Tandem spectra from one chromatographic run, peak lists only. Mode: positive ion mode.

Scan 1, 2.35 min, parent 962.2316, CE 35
Mass | Rel. Int.
:--- | :---
480.2773 | 292
481.7807 | 473
482.1017 | 429
509.3705 | 275
516.9765 | 714
517.7159 | 901
519.2130 | 928
520.8351 | 338
540.4119 | 380
558.5854 | 267
560.3221 | 689
561.1927 | 300
561.2576 | 268
562.5039 | 387
562.9557 | 1000
564.8489 | 334
614.7462 | 757
673.2220 | 631
677.0206 | 466
691.3644 | 260
748.2237 | 315
847.0756 | 636

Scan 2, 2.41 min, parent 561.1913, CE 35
Mass | Rel. Int.
:--- | :---
151.0629 | 234
181.8447 | 313
193.0416 | 296
210.9578 | 215
213.0085 | 244
272.1064 | 253
272.1820 | 264
272.1959 | 239
300.3421 | 270
372.3347 | 268
412.8795 | 253
480.1706 | 323
480.6997 | 253
480.8326 | 327
481.1376 | 613
502.3599 | 292
516.9763 | 1000
517.5948 | 439
520.3456 | 525
520.7172 | 507
537.6804 | 254
538.9199 | 219

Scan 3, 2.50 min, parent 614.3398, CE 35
Mass | Rel. Int.
:--- | :---
191.0611 | 164
295.8667 | 149
394.9052 | 298
480.9267 | 175
481.1379 | 319
481.7793 | 180
490.8773 | 227
516.9736 | 362
517.2144 | 181
517.3996 | 199
517.7203 | 971
517.9998 | 261
519.2157 | 1000
519.5897 | 346
520.7161 | 271
536.0696 | 254
560.3235 | 591
563.4846 | 173
563.8413 | 514
590.5328 | 170
610.5692 | 527
612.6506 | 709

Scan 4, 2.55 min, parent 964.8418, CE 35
Mass | Rel. Int.
:--- | :---
369.9854 | 161
479.7407 | 144
483.7258 | 231
516.9721 | 300
517.3437 | 181
519.2137 | 253
519.5895 | 230
520.7206 | 137
527.0756 | 188
560.3295 | 145
561.2015 | 471
563.8361 | 291
613.6956 | 260
614.3085 | 1000
750.2122 | 237
799.1400 | 141
841.1377 | 178
846.0728 | 163
847.0745 | 285
959.6854 | 436
962.2559 | 331
964.8349 | 220

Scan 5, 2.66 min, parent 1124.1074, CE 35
Mass | Rel. Int.
:--- | :---
405.3947 | 234
450.5062 | 233
516.9750 | 530
517.7205 | 911
518.0964 | 275
518.4665 | 457
519.2150 | 704
562.0733 | 363
563.8354 | 301
610.5712 | 546
614.3321 | 1000
673.2209 | 512
673.4376 | 198
677.0245 | 567
839.1696 | 320
846.0640 | 266
847.0680 | 345
959.6693 | 279
962.2416 | 398
967.4353 | 535
1105.7823 | 395
1122.3785 | 296

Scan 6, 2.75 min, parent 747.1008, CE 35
Mass | Rel. Int.
:--- | :---
245.7679 | 128
312.0516 | 129
427.2010 | 145
432.2333 | 145
432.4010 | 162
437.0527 | 129
443.0694 | 142
480.4937 | 166
481.9921 | 221
482.1005 | 224
483.0758 | 254
483.4002 | 154
516.9761 | 667
518.0917 | 259
536.4445 | 197
552.8075 | 130
559.4482 | 179
561.1990 | 589
562.9554 | 771
614.3215 | 1000
614.7479 | 556
673.2222 | 418

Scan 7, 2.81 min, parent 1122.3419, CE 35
Mass | Rel. Int.
:--- | :---
298.0176 | 292
449.3857 | 355
450.5024 | 369
516.8537 | 246
516.9755 | 612
517.7198 | 804
518.0868 | 296
518.8434 | 364
519.2136 | 715
519.5881 | 404
560.3248 | 415
561.1998 | 517
562.9584 | 1000
563.8365 | 518
673.2214 | 598
675.7579 | 793
839.1590 | 396
846.0661 | 380
959.6917 | 499
962.2525 | 686
965.2768 | 222
967.4213 | 774

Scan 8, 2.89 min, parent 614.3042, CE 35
Mass | Rel. Int.
:--- | :---
250.0976 | 246
291.6968 | 225
378.2422 | 288
479.7913 | 205
480.4942 | 408
482.1023 | 453
483.7245 | 472
502.6071 | 271
516.9758 | 1000
517.5967 | 222
517.7243 | 626
518.4682 | 306
518.6003 | 254
519.2153 | 884
521.2209 | 276
529.4275 | 205
530.9835 | 403
559.4383 | 233
559.9559 | 223
561.1995 | 567
562.9584 | 521
563.8379 | 667

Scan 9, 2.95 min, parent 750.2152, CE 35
Mass | Rel. Int.
:--- | :---
203.0060 | 146
262.2926 | 177
306.1552 | 155
481.1377 | 542
482.1040 | 283
513.9373 | 152
517.3340 | 152
517.7181 | 887
518.8391 | 362
527.0702 | 151
560.3244 | 379
561.2013 | 711
562.8807 | 149
563.8341 | 548
614.3070 | 1000
614.7432 | 614
615.8021 | 212
673.0410 | 180
673.2306 | 500
675.7534 | 237
691.4223 | 153
747.0850 | 351

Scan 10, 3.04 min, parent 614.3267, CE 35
Mass | Rel. Int.
:--- | :---
159.9282 | 257
186.9232 | 207
240.9185 | 258
319.2171 | 206
407.2814 | 199
476.2812 | 191
476.8528 | 273
476.9510 | 261
481.7786 | 253
516.9755 | 1000
518.4666 | 714
518.5842 | 273
518.8383 | 687
519.0954 | 283
519.2183 | 808
520.7226 | 563
559.9031 | 202
561.1991 | 956
561.6372 | 331
563.0640 | 221
563.8395 | 692
574.9108 | 281

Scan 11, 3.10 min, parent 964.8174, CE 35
Mass | Rel. Int.
:--- | :---
387.2796 | 308
483.7232 | 459
516.9795 | 334
517.3479 | 387
517.7213 | 717
518.4641 | 541
560.3260 | 486
561.6301 | 320
562.0757 | 266
562.9553 | 1000
610.5723 | 501
613.6995 | 320
614.2950 | 911
673.2277 | 468
677.0269 | 645
749.4327 | 274
750.2102 | 724
754.9138 | 272
846.0682 | 367
847.0742 | 387
959.6941 | 468
962.2471 | 643

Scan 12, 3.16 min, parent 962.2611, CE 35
Mass | Rel. Int.
:--- | :---
314.9861 | 179
374.7202 | 191
394.9360 | 333
400.1993 | 201
423.3595 | 177
479.8485 | 301
502.5641 | 260
516.9747 | 569
517.7197 | 1000
519.2144 | 691
559.4473 | 266
561.2006 | 473
563.8307 | 363
610.5699 | 358
613.6899 | 256
614.3526 | 544
614.7395 | 675
747.0902 | 667
751.7685 | 302
839.1287 | 279
842.7751 | 222
959.6746 | 569

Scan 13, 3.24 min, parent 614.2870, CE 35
Mass | Rel. Int.
:--- | :---
169.0353 | 207
259.8102 | 174
415.3950 | 183
422.0757 | 190
436.3643 | 151
516.9738 | 780
517.3730 | 159
517.5922 | 291
517.7170 | 422
518.1006 | 159
518.4728 | 276
519.2138 | 1000
537.5797 | 251
539.1631 | 256
539.5507 | 169
552.8358 | 158
553.6231 | 214
561.6399 | 266
561.9593 | 149
562.0782 | 394
563.8436 | 457
610.5707 | 596

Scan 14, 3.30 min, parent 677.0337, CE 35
Mass | Rel. Int.
:--- | :---
201.7771 | 112
254.9263 | 111
448.5378 | 168
452.0209 | 135
483.0748 | 317
483.7264 | 251
516.9758 | 622
517.7187 | 662
518.4661 | 344
525.0206 | 123
525.1570 | 120
550.6013 | 122
559.4503 | 226
561.6465 | 212
612.6529 | 335
614.2028 | 113
614.2972 | 1000
614.7472 | 423
615.7947 | 279
667.0297 | 159
673.2269 | 318
677.0240 | 292

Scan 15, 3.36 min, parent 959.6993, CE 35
Mass | Rel. Int.
:--- | :---
287.7220 | 204
516.9766 | 773
518.0933 | 169
518.4646 | 390
560.3234 | 502
561.6370 | 236
561.7930 | 149
563.8445 | 386
612.6415 | 266
614.3065 | 1000
615.4670 | 177
615.5691 | 149
615.7973 | 346
673.2292 | 354
675.4288 | 146
677.0218 | 406
690.2185 | 148
838.4316 | 161
839.1804 | 274
846.0804 | 311
847.0906 | 291
853.0646 | 180

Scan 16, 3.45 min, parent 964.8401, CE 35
Mass | Rel. Int.
:--- | :---
449.1064 | 294
479.8534 | 323
483.7269 | 329
516.9775 | 784
517.7184 | 723
518.0905 | 454
519.2140 | 1000
560.3242 | 625
561.4839 | 213
562.0749 | 897
563.8369 | 375
612.6467 | 427
613.6940 | 328
615.8004 | 347
671.9742 | 393
747.1009 | 336
839.1769 | 488
843.1034 | 967
847.0610 | 224
959.6882 | 280
961.0085 | 215
962.2472 | 615

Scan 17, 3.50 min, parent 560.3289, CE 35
Mass | Rel. Int.
:--- | :---
151.9167 | 203
177.0775 | 261
234.9379 | 255
235.0326 | 195
303.9676 | 204
342.8604 | 206
342.9060 | 245
421.3271 | 286
448.5416 | 302
450.5068 | 367
470.1501 | 211
470.2637 | 210
477.8712 | 259
477.9525 | 199
478.1400 | 206
484.7302 | 210
516.7449 | 384
516.9860 | 203
519.2169 | 1000
552.8270 | 234
552.9374 | 381
560.3268 | 716

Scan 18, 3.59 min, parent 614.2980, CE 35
Mass | Rel. Int.
:--- | :---
239.9391 | 197
278.9874 | 337
283.8410 | 208
352.3808 | 196
403.7074 | 254
483.0732 | 483
502.4519 | 194
516.6058 | 234
516.9769 | 1000
517.1588 | 234
518.0900 | 510
518.4648 | 674
519.2145 | 305
534.7238 | 281
560.3270 | 295
561.1978 | 702
562.9581 | 958
563.8324 | 515
585.3086 | 203
586.9255 | 206
610.5851 | 502
614.3002 | 928

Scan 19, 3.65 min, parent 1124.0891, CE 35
Mass | Rel. Int.
:--- | :---
450.5016 | 228
483.7288 | 365
495.6869 | 204
560.3263 | 451
560.7619 | 264
561.1987 | 608
562.9531 | 427
610.5695 | 387
611.6327 | 174
613.6965 | 330
614.2954 | 1000
614.7451 | 773
615.7962 | 409
673.2188 | 301
674.4800 | 284
839.1597 | 333
959.6796 | 466
963.5269 | 175
964.8336 | 859
966.1360 | 336
967.4290 | 605
1035.7385 | 172

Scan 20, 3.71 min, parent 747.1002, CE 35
Mass | Rel. Int.
:--- | :---
234.2181 | 211
389.4390 | 221
394.9332 | 252
480.4951 | 294
482.4290 | 240
516.9760 | 643
517.5953 | 243
517.7214 | 918
518.0947 | 330
518.8396 | 324
519.2167 | 963
520.3440 | 254
530.4597 | 246
560.3270 | 547
562.5132 | 209
562.9564 | 1000
613.6885 | 283
614.2870 | 457
614.7476 | 788
673.2211 | 512
675.7603 | 735
747.0967 | 583

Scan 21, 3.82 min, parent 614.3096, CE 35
Mass | Rel. Int.
:--- | :---
208.0902 | 123
228.0394 | 112
390.6882 | 127
394.9171 | 159
422.7954 | 112
435.1786 | 97
480.9208 | 110
481.1537 | 122
482.1035 | 179
517.4833 | 130
517.7154 | 355
518.0946 | 219
518.4650 | 321
518.9203 | 107
519.2158 | 474
536.4109 | 120
558.5516 | 149
560.3223 | 324
561.2015 | 530
602.7997 | 94
610.5727 | 330
614.3090 | 1000

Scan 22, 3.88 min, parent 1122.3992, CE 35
Mass | Rel. Int.
:--- | :---
483.0816 | 278
501.9420 | 181
516.9750 | 240
517.4672 | 215
517.5946 | 190
517.7206 | 979
518.0938 | 330
559.4482 | 313
561.2081 | 240
561.6354 | 173
562.9560 | 839
610.5670 | 398
614.3047 | 547
615.8008 | 412
673.2318 | 411
747.0850 | 451
839.1834 | 308
840.1445 | 223
964.8363 | 1000
966.1454 | 349
967.4401 | 521
1120.0535 | 173

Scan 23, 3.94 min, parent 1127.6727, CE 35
Mass | Rel. Int.
:--- | :---
483.7273 | 362
516.9742 | 473
517.3470 | 218
517.7224 | 712
519.5891 | 286
520.3454 | 264
561.6354 | 196
562.5153 | 265
562.9547 | 561
612.6483 | 576
614.3022 | 1000
671.9565 | 328
677.0258 | 610
749.4487 | 225
750.2136 | 650
839.1845 | 237
847.0695 | 402
964.8148 | 631
966.1228 | 202
967.4349 | 524
1124.1353 | 373
1124.3997 | 196

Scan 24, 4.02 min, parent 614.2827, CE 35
Mass | Rel. Int.
:--- | :---
368.9011 | 233
481.1409 | 310
482.1044 | 437
483.6672 | 143
483.7271 | 419
517.3463 | 216
517.5917 | 191
517.6307 | 157
517.7211 | 1000
518.8289 | 233
519.0035 | 153
519.2130 | 810
520.2108 | 221
526.4450 | 165
559.4496 | 318
561.0008 | 182
561.1013 | 173
561.1931 | 673
563.5494 | 144
563.8392 | 566
610.5679 | 543
612.6475 | 529

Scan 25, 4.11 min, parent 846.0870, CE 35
Mass | Rel. Int.
:--- | :---
479.5261 | 135
479.8602 | 218
482.1031 | 202
484.6946 | 130
502.3358 | 126
516.9697 | 250
518.4701 | 285
518.8419 | 351
519.2167 | 370
525.5000 | 196
556.8787 | 125
560.3264 | 385
562.0767 | 494
562.9565 | 500
563.8311 | 281
610.5754 | 341
613.6845 | 148
614.2953 | 1000
614.7417 | 545
673.2310 | 370
750.2167 | 608
780.1047 | 150

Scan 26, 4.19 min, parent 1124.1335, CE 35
Mass | Rel. Int.
:--- | :---
481.6599 | 175
481.7804 | 276
482.1035 | 269
516.9740 | 650
554.9397 | 155
562.5142 | 183
562.9550 | 651
563.8351 | 209
610.5649 | 226
614.3055 | 1000
674.4830 | 158
677.0279 | 440
747.0897 | 501
750.2111 | 356
836.7446 | 148
845.0771 | 150
847.0829 | 265
959.6967 | 230
962.2593 | 624
963.5369 | 185
964.8368 | 784
966.1328 | 180

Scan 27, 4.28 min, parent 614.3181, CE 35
Mass | Rel. Int.
:--- | :---
158.0585 | 142
295.9148 | 145
343.2607 | 128
346.8677 | 163
404.2227 | 172
413.0656 | 128
479.8551 | 172
480.1674 | 279
517.7232 | 1000
518.4673 | 318
547.5868 | 154
552.8198 | 147
559.4501 | 284
559.8875 | 191
560.3209 | 355
561.3636 | 192
562.0759 | 792
562.5125 | 241
562.9564 | 416
575.4944 | 141
603.0110 | 141
610.5722 | 310

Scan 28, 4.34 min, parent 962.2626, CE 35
Mass | Rel. Int.
:--- | :---
291.7799 | 210
394.9565 | 196
482.0997 | 371
516.9728 | 430
518.1401 | 190
518.4650 | 629
519.5869 | 342
519.8046 | 215
520.0877 | 198
559.4488 | 249
561.2009 | 646
563.8395 | 591
595.6516 | 269
610.5678 | 422
612.6498 | 667
614.2939 | 1000
673.2341 | 426
750.2114 | 368
751.4680 | 200
751.7846 | 254
843.1028 | 834
962.2489 | 940

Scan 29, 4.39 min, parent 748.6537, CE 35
Mass | Rel. Int.
:--- | :---
224.9403 | 150
410.7327 | 154
481.1353 | 216
483.7279 | 292
501.0125 | 233
504.4933 | 175
516.9724 | 521
517.7197 | 771
518.8419 | 250
519.2141 | 631
520.2137 | 190
542.9163 | 178
547.1055 | 160
560.3201 | 421
561.1998 | 287
562.0739 | 215
562.6661 | 182
562.9565 | 671
612.6495 | 271
614.2926 | 1000
614.7463 | 537
675.7535 | 395

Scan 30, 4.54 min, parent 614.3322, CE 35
Mass | Rel. Int.
:--- | :---
210.0330 | 230
345.3943 | 230
422.7833 | 310
425.3372 | 243
502.5952 | 285
510.2950 | 231
516.9735 | 554
518.2098 | 234
518.5850 | 271
520.9688 | 402
521.1099 | 288
521.1973 | 268
524.4965 | 261
552.7014 | 309
552.9060 | 358
561.2007 | 922
562.0743 | 655
562.9566 | 1000
563.1344 | 235
563.8373 | 833
563.9056 | 258
612.6494 | 843

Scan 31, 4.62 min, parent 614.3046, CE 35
Mass | Rel. Int.
:--- | :---
370.7987 | 273
370.8240 | 152
370.8470 | 164
472.0340 | 145
476.4076 | 155
476.7536 | 150
483.0740 | 420
486.3332 | 166
516.9810 | 384
518.3484 | 152
518.4627 | 406
519.9644 | 354
520.3435 | 488
538.2587 | 233
538.4120 | 153
538.4565 | 182
552.7205 | 188
561.1989 | 841
561.2596 | 177
562.9561 | 1000
579.6084 | 146
610.5687 | 468

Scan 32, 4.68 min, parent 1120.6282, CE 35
Mass | Rel. Int.
:--- | :---
516.9763 | 388
517.7208 | 1000
517.9714 | 240
518.0964 | 370
518.4686 | 386
518.5961 | 279
518.7148 | 275
519.2151 | 687
520.2150 | 342
520.3396 | 418
520.4647 | 321
520.7131 | 401
560.3276 | 312
562.0782 | 339
562.9547 | 893
563.8356 | 478
564.1365 | 251
747.0942 | 632
750.2152 | 479
843.1024 | 744
847.0672 | 452
962.2471 | 409

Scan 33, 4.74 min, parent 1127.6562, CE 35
Mass | Rel. Int.
:--- | :---
453.4811 | 196
516.9792 | 220
560.3196 | 561
560.7653 | 343
561.6369 | 303
562.0745 | 470
562.9521 | 487
563.8345 | 206
612.6508 | 644
614.2804 | 1000
614.7459 | 768
615.7959 | 341
673.2192 | 505
677.0250 | 540
750.2101 | 698
959.6769 | 429
962.2395 | 588
1120.6263 | 432
1122.3740 | 226
1124.1165 | 374
1125.9108 | 285
1127.6697 | 197

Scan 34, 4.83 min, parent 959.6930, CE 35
Mass | Rel. Int.
:--- | :---
403.0140 | 159
441.2508 | 170
479.8610 | 261
496.9021 | 250
517.7189 | 1000
519.2180 | 320
560.3239 | 382
560.7614 | 290
562.3657 | 161
562.5120 | 152
562.8981 | 151
562.9562 | 922
563.8378 | 266
612.6404 | 175
613.7015 | 213
614.0692 | 157
673.2260 | 548
690.7922 | 160
747.4409 | 182
750.2061 | 487
756.6364 | 167
959.6957 | 557

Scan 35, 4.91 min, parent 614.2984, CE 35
Mass | Rel. Int.
:--- | :---
206.2547 | 191
290.8694 | 188
431.0541 | 221
479.8495 | 368
483.0750 | 458
498.5371 | 210
512.1018 | 200
517.3515 | 446
517.7216 | 1000
518.7449 | 172
518.8427 | 558
518.9728 | 180
519.0637 | 211
520.3386 | 484
520.7134 | 342
523.8261 | 223
523.8730 | 285
560.3235 | 743
562.9534 | 716
563.8397 | 366
610.5720 | 526
612.6481 | 734

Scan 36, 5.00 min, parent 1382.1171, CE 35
Mass | Rel. Int.
:--- | :---
394.8977 | 327
480.4948 | 361
516.9766 | 390
518.5914 | 295
520.3375 | 432
520.4683 | 378
520.7148 | 333
562.9559 | 654
563.8362 | 422
612.6535 | 432
614.2739 | 399
614.7476 | 635
673.2211 | 553
691.1243 | 450
750.2106 | 761
839.1735 | 604
847.0847 | 335
959.6872 | 382
962.2498 | 1000
1122.3759 | 525
1124.1090 | 668
1129.4401 | 321

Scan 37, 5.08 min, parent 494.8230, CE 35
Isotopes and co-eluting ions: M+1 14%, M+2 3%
Mass | Rel. Int.
:--- | :---
167.0712 | 416
167.0907 | 618
177.1378 | 425
177.1502 | 393
203.0592 | 509
203.0759 | 463
204.9269 | 547
204.9426 | 653
206.2369 | 470
206.2618 | 474
332.7313 | 396
332.7875 | 475
346.0689 | 1000
394.7661 | 489
394.8153 | 432
394.9254 | 747
429.1744 | 737
429.4370 | 500
432.0522 | 420
433.1873 | 536
433.2873 | 454
433.4042 | 551

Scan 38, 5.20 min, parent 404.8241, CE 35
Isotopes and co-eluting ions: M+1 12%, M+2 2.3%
Mass | Rel. Int.
:--- | :---
103.9917 | 881
110.9255 | 657
143.0899 | 509
151.8597 | 470
151.8900 | 678
151.8934 | 687
152.1226 | 463
168.1367 | 522
168.1619 | 447
180.9995 | 482
201.2322 | 641
220.2606 | 453
241.8955 | 502
298.7174 | 520
298.7386 | 516
328.3594 | 464
328.4048 | 864
336.8823 | 439
371.3937 | 583
373.3633 | 450
394.6918 | 517
395.4525 | 1000

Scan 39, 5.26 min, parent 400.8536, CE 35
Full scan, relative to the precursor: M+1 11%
Mass | Rel. Int.
:--- | :---
106.0049 | 551
109.0464 | 614
142.0640 | 527
150.0246 | 481
150.0532 | 849
158.8757 | 595
158.8814 | 509
159.0856 | 483
161.0054 | 645
210.9057 | 531
243.0043 | 1000
243.9322 | 962
249.8198 | 481
289.8451 | 529
289.9236 | 510
289.9470 | 585
320.1454 | 470
320.2313 | 637
385.9838 | 616
386.1542 | 503
386.1823 | 566
394.7950 | 555

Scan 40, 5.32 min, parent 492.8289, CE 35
Mass | Rel. Int.
:--- | :---
143.8389 | 327
143.8484 | 261
147.9882 | 254
148.0031 | 292
152.1742 | 305
159.0507 | 312
185.7776 | 335
248.0322 | 262
248.0641 | 512
264.2107 | 382
296.2039 | 612
327.7400 | 340
327.8016 | 274
389.4613 | 266
394.9125 | 574
474.6940 | 294
477.2145 | 316
480.4959 | 1000
481.7358 | 351
481.7817 | 604
482.0076 | 489
482.1079 | 345

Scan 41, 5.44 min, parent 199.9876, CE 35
Mass | Rel. Int.
:--- | :---
158.9614 | 1000
176.9722 | 59

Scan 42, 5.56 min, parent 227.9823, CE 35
Mass | Rel. Int.
:--- | :---
186.9563 | 1000
187.0182 | 108
200.0922 | 56

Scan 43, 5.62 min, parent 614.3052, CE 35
Mass | Rel. Int.
:--- | :---
179.0317 | 168
186.1561 | 208
257.2177 | 194
432.8006 | 207
480.4933 | 412
483.0792 | 264
489.7941 | 170
516.2277 | 253
517.3488 | 353
517.7227 | 733
517.9716 | 189
518.2154 | 175
518.5919 | 251
518.8412 | 300
520.3459 | 262
552.6657 | 164
560.7581 | 331
561.1965 | 409
562.0748 | 386
563.5426 | 198
563.8375 | 497
614.3045 | 1000

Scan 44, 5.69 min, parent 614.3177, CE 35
Mass | Rel. Int.
:--- | :---
183.8555 | 327
209.7719 | 342
216.7939 | 220
216.8111 | 222
252.8085 | 216
460.4162 | 291
480.0569 | 230
480.4912 | 744
514.0128 | 230
516.1698 | 219
516.2394 | 301
517.7203 | 990
517.9714 | 429
518.0562 | 241
518.4598 | 373
518.5936 | 219
519.2161 | 434
560.3240 | 1000
560.7640 | 428
562.0729 | 761
562.3045 | 222
563.8329 | 864

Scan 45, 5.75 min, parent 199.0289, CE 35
Mass | Rel. Int.
:--- | :---
51.9486 | 416
54.0024 | 578
55.9682 | 354
60.8977 | 343
65.9108 | 362
69.9931 | 542
76.9715 | 482
77.9417 | 352
92.0361 | 699
96.8602 | 354
105.9481 | 378
105.9527 | 451
105.9571 | 566
130.0958 | 406
138.0008 | 384
146.0287 | 588
146.0376 | 396
156.1746 | 1000
161.1772 | 387
163.1480 | 967
180.1401 | 528
180.1761 | 553

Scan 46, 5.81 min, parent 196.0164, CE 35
Mass | Rel. Int.
:--- | :---
54.9221 | 47
69.8980 | 40
89.0866 | 41
129.8616 | 51
137.9207 | 40
138.0373 | 42
138.0662 | 803
148.8452 | 42
153.1405 | 49
154.9669 | 1000
159.8180 | 49
159.8499 | 59
167.0812 | 81
177.0548 | 87

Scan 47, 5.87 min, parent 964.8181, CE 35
Mass | Rel. Int.
:--- | :---
471.4320 | 161
479.8540 | 281
489.2077 | 166
517.3436 | 244
517.7211 | 1000
517.9703 | 323
518.2396 | 160
520.7202 | 475
561.1977 | 793
562.9545 | 970
597.1425 | 174
614.3199 | 331
614.7429 | 649
673.2280 | 538
747.7637 | 181
748.6437 | 510
750.2053 | 364
750.9921 | 380
751.3595 | 166
837.2211 | 326
846.0733 | 266
962.2441 | 873

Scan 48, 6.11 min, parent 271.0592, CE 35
Mass | Rel. Int.
:--- | :---
67.0461 | 112
84.0507 | 177
84.0537 | 100
84.0917 | 135
84.0936 | 109
94.0514 | 129
94.0561 | 155
115.8432 | 121
153.0183 | 297
177.0377 | 112
177.0438 | 127
203.0341 | 1000
219.1814 | 113
219.1978 | 117
229.1013 | 292
229.9741 | 325
249.2822 | 166
251.1732 | 169
251.2178 | 176

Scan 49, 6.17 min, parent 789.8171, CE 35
Mass | Rel. Int.
:--- | :---
399.1144 | 253
480.4953 | 384
482.1064 | 424
516.9747 | 363
517.3488 | 382
517.7167 | 460
517.9675 | 341
518.8379 | 334
519.7110 | 405
520.0922 | 285
520.3378 | 401
520.7170 | 491
561.1947 | 778
562.0807 | 489
562.9584 | 489
563.8368 | 680
614.3334 | 661
614.7463 | 1000
673.2242 | 916
748.6382 | 322
750.2099 | 858
751.7816 | 298

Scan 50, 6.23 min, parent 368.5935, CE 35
Mass | Rel. Int.
:--- | :---
94.0799 | 155
97.0628 | 176
99.0021 | 265
107.0771 | 174
112.9077 | 192
112.9184 | 158
117.9192 | 186
121.8421 | 158
142.9317 | 232
142.9442 | 155
161.1978 | 163
161.2082 | 153
166.9115 | 194
228.9932 | 165
229.0386 | 216
245.1520 | 167
327.0794 | 353
327.2115 | 1000
327.2731 | 177
345.2220 | 223
351.0396 | 226
351.1327 | 163

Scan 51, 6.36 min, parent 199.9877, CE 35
Mass | Rel. Int.
:--- | :---
158.9614 | 1000

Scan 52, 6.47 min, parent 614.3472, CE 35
Mass | Rel. Int.
:--- | :---
171.1354 | 434
171.1719 | 385
188.1225 | 333
285.9907 | 397
286.0623 | 337
295.3523 | 337
370.8036 | 338
469.9168 | 487
516.2383 | 729
518.6826 | 586
518.8352 | 341
518.9685 | 545
520.4684 | 833
520.7224 | 651
520.8392 | 795
524.9164 | 400
539.1953 | 374
561.1909 | 500
563.8376 | 1000
612.1427 | 422
612.4406 | 348
612.7430 | 341

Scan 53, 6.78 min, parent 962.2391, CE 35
Mass | Rel. Int.
:--- | :---
290.0884 | 147
448.5433 | 194
450.5094 | 258
480.1706 | 139
480.7033 | 195
483.0738 | 224
486.8339 | 171
516.9699 | 216
517.7200 | 589
517.9706 | 257
519.7166 | 264
520.3449 | 236
520.4688 | 314
520.7224 | 258
560.3235 | 382
561.1990 | 587
613.8957 | 137
614.3052 | 1000
614.7448 | 305
673.2247 | 336
957.1682 | 200
959.6880 | 518

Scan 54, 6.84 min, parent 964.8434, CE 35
Mass | Rel. Int.
:--- | :---
460.8412 | 156
480.4954 | 328
502.5344 | 158
516.9783 | 408
517.4785 | 187
517.7213 | 886
518.8362 | 255
520.3395 | 382
520.4640 | 288
560.3243 | 522
561.1994 | 734
562.0746 | 377
563.9720 | 172
611.5978 | 197
612.4822 | 178
613.7065 | 175
614.3239 | 1000
614.7481 | 454
673.2185 | 383
675.7518 | 595
750.2080 | 727
962.2241 | 236

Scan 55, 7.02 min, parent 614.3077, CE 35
Mass | Rel. Int.
:--- | :---
240.2237 | 233
255.1685 | 252
299.1668 | 269
480.4959 | 342
481.1304 | 249
516.9720 | 232
517.3453 | 242
518.0916 | 222
518.9653 | 228
519.2169 | 279
519.5901 | 209
519.7147 | 212
519.9589 | 289
520.8323 | 245
537.2861 | 286
562.0845 | 291
562.5121 | 320
562.6656 | 209
562.9561 | 1000
563.8382 | 393
610.5692 | 417
614.3090 | 769

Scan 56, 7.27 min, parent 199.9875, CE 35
Mass | Rel. Int.
:--- | :---
158.9614 | 1000

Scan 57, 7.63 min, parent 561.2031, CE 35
Mass | Rel. Int.
:--- | :---
154.8767 | 155
228.1061 | 228
274.8730 | 153
283.2113 | 202
395.0820 | 163
468.6849 | 197
468.7779 | 194
468.9670 | 157
479.8465 | 234
480.1687 | 316
481.5752 | 153
481.7740 | 164
481.8733 | 191
506.8088 | 190
517.4729 | 271
517.7190 | 1000
519.9625 | 278
520.0267 | 175
520.3391 | 351
520.7208 | 409
522.9995 | 214
523.1830 | 201

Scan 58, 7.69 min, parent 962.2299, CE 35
Mass | Rel. Int.
:--- | :---
462.9556 | 120
473.8819 | 115
511.3714 | 171
517.4788 | 116
517.7216 | 695
518.8370 | 189
519.2167 | 134
519.6034 | 165
519.7137 | 139
519.9697 | 171
559.8912 | 119
561.1985 | 518
563.8389 | 423
580.4311 | 140
612.6554 | 197
613.0173 | 129
614.3168 | 1000
673.2236 | 389
712.4294 | 112
750.2100 | 378
756.1672 | 124
962.2399 | 144

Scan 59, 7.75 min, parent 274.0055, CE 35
Mass | Rel. Int.
:--- | :---
70.8910 | 400
70.8928 | 381
70.9843 | 405
70.9895 | 460
70.9908 | 381
76.9064 | 751
84.9544 | 557
104.9998 | 431
124.1304 | 983
148.1813 | 438
156.9489 | 1000
160.0278 | 459
160.0487 | 379
164.0804 | 412
164.1031 | 785
173.8958 | 613
189.0005 | 449
189.0201 | 911
236.1810 | 434
247.2155 | 476
247.2581 | 492

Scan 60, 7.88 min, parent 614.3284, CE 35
Mass | Rel. Int.
:--- | :---
335.3787 | 198
373.7447 | 159
373.9141 | 200
422.7985 | 289
480.2901 | 145
480.4912 | 463
481.0092 | 260
516.9783 | 312
517.3472 | 284
519.2134 | 354
519.5897 | 299
520.3366 | 408
520.7202 | 295
521.8408 | 156
552.8459 | 295
552.9741 | 233
560.3250 | 481
561.1273 | 197
561.3232 | 162
562.9551 | 1000
563.8379 | 347
610.5683 | 348

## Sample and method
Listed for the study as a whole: Petroselinum crispum, blank sample
MS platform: LTQ-FT (Thermo Fisher Scientific)
This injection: tissue: root; cultivar: Paramount; treatment: cultivation shelf grown
Study: LC-MS analysis of parsley
